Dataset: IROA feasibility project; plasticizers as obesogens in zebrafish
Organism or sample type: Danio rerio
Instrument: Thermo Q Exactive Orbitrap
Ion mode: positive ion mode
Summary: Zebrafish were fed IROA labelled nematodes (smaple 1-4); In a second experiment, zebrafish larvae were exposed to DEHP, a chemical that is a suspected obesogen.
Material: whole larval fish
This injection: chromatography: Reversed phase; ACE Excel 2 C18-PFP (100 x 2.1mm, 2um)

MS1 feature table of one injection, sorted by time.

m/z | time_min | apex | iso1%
295.904 | 0.69 | 7.5e4 | -
262.139 | 0.69 | 7.4e4 | -
284.078 | 0.69 | 7.2e4 | -
271.103 | 0.69 | 6.4e4 | -
334.898 | 0.69 | 6.3e4 | 24
180.030 | 0.69 | 5.7e4 | -
273.048 | 0.69 | 5.5e4 | -
205.454 | 0.69 | 5.2e4 | -
107.047 | 0.69 | 5.1e4 | -
145.097 | 0.69 | 5.0e4 | -
104.075 | 0.69 | 5.0e4 | -
170.508 | 0.69 | 4.9e4 | -
239.935 | 0.69 | 4.6e4 | -
191.999 | 0.69 | 4.2e4 | -
181.070 | 0.69 | 4.2e4 | -
255.070 | 0.69 | 4.2e4 | -
270.975 | 0.69 | 4.1e4 | -
122.081 | 0.69 | 3.3e5 | -
197.988 | 0.69 | 3.0e5 | -
187.118 | 0.69 | 2.2e5 | -
136.931 | 0.69 | 2.2e5 | -
284.135 | 0.69 | 2.1e5 | -
257.124 | 0.69 | 2.0e5 | -
87.055 | 0.69 | 1.6e5 | -
128.006 | 0.69 | 1.3e5 | -
203.129 | 0.69 | 1.2e5 | -
156.994 | 0.69 | 6.6e4 | -
217.959 | 0.69 | 5.8e4 | -
234.956 | 0.69 | 5.5e4 | -
112.087 | 0.69 | 4.9e4 | -
291.906 | 0.69 | 4.3e4 | -
216.062 | 0.69 | 3.1e5 | -
294.905 | 0.69 | 2.8e5 | -
154.941 | 0.69 | 2.6e5 | -
148.004 | 0.69 | 2.2e5 | -
227.113 | 0.69 | 1.4e5 | -
329.942 | 0.69 | 1.3e5 | 23
275.933 | 0.69 | 1.2e5 | -
207.005 | 0.69 | 1.1e5 | -
252.918 | 0.69 | 1.0e5 | -
176.962 | 0.69 | 1.0e5 | -
100.989 | 0.69 | 9.1e4 | -
113.107 | 0.69 | 7.5e4 | -
241.974 | 0.69 | 6.8e4 | -
295.079 | 0.69 | 5.9e4 | -
213.978 | 0.69 | 5.6e4 | -
258.924 | 0.69 | 5.4e4 | -
107.493 | 0.69 | 4.6e4 | -
234.907 | 0.69 | 4.5e4 | -
112.006 | 0.69 | 4.4e4 | -
407.919 | 0.69 | 4.4e4 | -
210.932 | 0.69 | 4.4e4 | -
278.063 | 0.69 | 4.2e4 | -
243.026 | 0.70 | 1.8e5 | -
116.011 | 0.70 | 1.7e5 | -
170.011 | 0.70 | 1.7e5 | -
109.029 | 0.70 | 1.7e5 | 6
120.077 | 0.70 | 1.6e5 | -
74.023 | 0.70 | 1.5e5 | -
140.010 | 0.70 | 8.6e4 | -
225.015 | 0.70 | 8.4e4 | -
200.947 | 0.70 | 6.9e4 | -
185.053 | 0.70 | 5.6e4 | -
296.902 | 0.70 | 4.2e4 | -
261.037 | 0.70 | 3.2e5 | 8
173.021 | 0.70 | 1.8e5 | -
145.061 | 0.70 | 1.1e5 | -
190.002 | 0.70 | 8.6e4 | -
229.906 | 0.70 | 6.7e4 | -
237.057 | 0.70 | 5.7e4 | -
171.005 | 0.70 | 8.5e4 | -
252.624 | 0.70 | 4.1e4 | -
220.093 | 0.71 | 1.1e5 | -
148.073 | 0.71 | 2.3e5 | -
170.092 | 0.71 | 1.4e5 | -
172.956 | 0.71 | 2.4e5 | -
142.048 | 0.71 | 2.4e5 | -
131.930 | 0.71 | 1.5e5 | -
119.082 | 0.71 | 1.4e5 | -
231.028 | 0.71 | 1.0e5 | -
206.124 | 0.71 | 8.3e4 | -
247.104 | 0.71 | 7.6e4 | -
149.940 | 0.71 | 7.4e4 | -
206.055 | 0.71 | 5.0e4 | -
174.007 | 0.71 | 5.0e4 | -
185.032 | 0.71 | 4.4e4 | -
283.000 | 0.71 | 4.4e4 | -
269.018 | 0.72 | 2.1e5 | -
187.000 | 0.72 | 1.9e5 | -
101.071 | 0.72 | 1.8e5 | -
190.082 | 0.72 | 1.4e5 | -
276.155 | 0.72 | 7.9e4 | -
316.995 | 0.72 | 7.1e4 | -
232.139 | 0.72 | 6.8e4 | -
219.027 | 0.72 | 6.7e4 | -
246.156 | 0.72 | 6.7e4 | -
129.055 | 0.72 | 5.8e4 | -
121.062 | 0.72 | 4.6e4 | -
289.161 | 0.72 | 4.5e4 | -
151.047 | 0.72 | 4.2e4 | -
265.022 | 0.72 | 3.0e5 | 7
432.169 | 0.72 | 1.6e5 | 17
489.192 | 0.72 | 1.5e5 | -
332.191 | 0.72 | 1.2e5 | -
270.118 | 0.72 | 7.9e4 | -
204.017 | 0.72 | 6.6e4 | -
476.160 | 0.72 | 6.3e4 | -
140.995 | 0.72 | 4.6e4 | -
159.001 | 0.72 | 4.5e4 | -
448.164 | 0.72 | 4.4e4 | -
388.179 | 0.72 | 4.2e4 | -
132.066 | 0.73 | 2.9e5 | -
462.181 | 0.73 | 1.8e5 | 20
285.119 | 0.73 | 1.5e5 | -
168.006 | 0.73 | 8.2e4 | -
177.087 | 0.73 | 7.7e4 | -
160.044 | 0.73 | 5.7e4 | -
138.089 | 0.73 | 5.3e4 | -
130.526 | 0.73 | 3.3e5 | -
148.536 | 0.73 | 2.0e5 | -
240.028 | 0.73 | 9.5e4 | -
280.994 | 0.73 | 6.7e4 | -
163.060 | 0.73 | 3.1e5 | -
84.044 | 0.73 | 3.0e5 | -
281.070 | 0.73 | 2.7e5 | 22
151.039 | 0.73 | 2.7e5 | -
166.600 | 0.73 | 2.1e5 | 17
140.033 | 0.73 | 1.3e5 | -
128.023 | 0.73 | 1.1e5 | -
119.018 | 0.73 | 6.6e4 | -
115.039 | 0.73 | 6.4e4 | -
99.044 | 0.73 | 6.0e4 | -
131.027 | 0.73 | 4.1e4 | -
91.039 | 0.74 | 1.1e5 | -
119.045 | 0.74 | 4.9e4 | -
167.092 | 0.74 | 4.9e4 | -
214.090 | 0.74 | 4.6e4 | -
343.123 | 0.74 | 3.2e5 | 15
98.512 | 0.74 | 2.3e5 | -
362.097 | 0.74 | 1.5e5 | 28
99.512 | 0.74 | 4.9e4 | -
155.010 | 0.74 | 4.9e4 | -
190.019 | 0.74 | 4.7e4 | -
490.176 | 0.75 | 3.2e5 | 22
170.042 | 0.75 | 2.2e5 | 9
284.105 | 0.75 | 1.7e5 | -
234.108 | 0.75 | 1.7e5 | -
210.533 | 0.75 | 1.5e5 | 20
149.057 | 0.75 | 8.2e4 | -
199.025 | 0.75 | 7.6e4 | -
188.613 | 0.75 | 6.7e4 | -
181.605 | 0.75 | 6.3e4 | -
367.108 | 0.75 | 4.8e4 | -
131.034 | 0.75 | 4.1e4 | -
326.106 | 0.75 | 1.6e5 | 16
169.045 | 0.75 | 9.0e4 | -
142.976 | 0.75 | 8.6e4 | -
157.537 | 0.75 | 7.0e4 | -
166.542 | 0.75 | 6.5e4 | -
184.003 | 0.75 | 5.0e4 | -
308.097 | 0.75 | 4.7e4 | -
290.086 | 0.75 | 4.6e4 | -
145.577 | 0.75 | 4.4e4 | -
194.102 | 0.75 | 2.2e5 | -
121.072 | 0.75 | 1.9e5 | -
254.123 | 0.75 | 1.2e5 | -
160.987 | 0.75 | 8.7e4 | -
102.091 | 0.75 | 6.9e4 | -
157.084 | 0.75 | 6.3e4 | -
203.044 | 0.75 | 6.2e4 | -
88.521 | 0.75 | 6.1e4 | -
108.536 | 0.75 | 6.0e4 | -
183.050 | 0.75 | 5.6e4 | -
124.526 | 0.75 | 4.7e4 | -
261.119 | 0.76 | 1.5e5 | 10
204.086 | 0.76 | 1.1e5 | -
177.062 | 0.76 | 8.7e4 | -
221.076 | 0.76 | 8.0e4 | -
216.073 | 0.76 | 6.9e4 | -
381.079 | 0.76 | 5.2e4 | -
313.162 | 0.76 | 4.6e4 | -
444.067 | 0.76 | 4.5e4 | -
122.586 | 0.76 | 8.7e4 | -
191.066 | 0.76 | 6.8e4 | -
188.035 | 0.77 | 3.2e5 | 9
150.112 | 0.77 | 2.8e5 | -
149.027 | 0.77 | 2.5e5 | -
118.061 | 0.77 | 2.3e5 | -
427.076 | 0.77 | 1.2e5 | 16
280.092 | 0.77 | 1.1e5 | -
707.221 | 0.77 | 8.8e4 | 28
75.026 | 0.77 | 5.4e4 | -
508.168 | 0.77 | 5.3e4 | -
443.048 | 0.77 | 4.9e4 | -
113.071 | 0.77 | 4.3e4 | -
198.084 | 0.77 | 1.8e5 | -
186.159 | 0.77 | 1.6e5 | -
136.097 | 0.77 | 1.6e5 | -
248.087 | 0.77 | 9.4e4 | -
173.042 | 0.77 | 6.0e4 | -
